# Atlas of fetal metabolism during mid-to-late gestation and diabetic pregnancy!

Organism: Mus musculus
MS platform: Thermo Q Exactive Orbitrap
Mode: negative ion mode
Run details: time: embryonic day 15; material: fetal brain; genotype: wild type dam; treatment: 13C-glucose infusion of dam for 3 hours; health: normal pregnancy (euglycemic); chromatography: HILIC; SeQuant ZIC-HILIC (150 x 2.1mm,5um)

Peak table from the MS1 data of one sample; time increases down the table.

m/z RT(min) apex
393.0470 7.67 1.2e5
153.5313 7.67 1.2e5
339.0837 7.67 7.8e4
453.0719 7.67 7.7e4
129.5392 7.67 7.6e4
306.1044 7.67 6.5e4
306.0052 7.67 6.2e4
143.0446 7.67 6.1e4
384.0486 7.67 4.7e4
293.0417 7.67 4.6e4
185.0556 7.67 3.9e4
217.0819 7.67 3.7e4
272.0881 7.72 2.5e5
337.0767 7.72 2.2e5
323.0801 7.72 1.9e5
264.1082 7.72 1.9e5
324.0836 7.72 1.8e5
151.0609 7.72 1.6e5
182.8967 7.72 1.5e5
328.1271 7.72 1.5e5
76.5190 7.72 9.8e4
148.0446 7.72 9.5e4
175.0021 7.72 9.5e4
339.0622 7.72 8.3e4
498.1018 7.72 8.1e4
135.5394 7.72 7.8e4
325.0872 7.72 7.5e4
353.0718 7.72 6.4e4
358.0899 7.72 5.9e4
289.0695 7.72 5.8e4
144.0652 7.72 5.5e4
265.0194 7.72 4.9e4
380.0820 7.72 4.8e4
166.0165 7.72 3.9e4
94.9913 7.72 3.5e4
179.0451 7.72 3.5e4
313.1275 7.77 2.5e5
307.1137 7.77 2.4e5
340.0782 7.77 2.0e5
339.0750 7.77 2.0e5
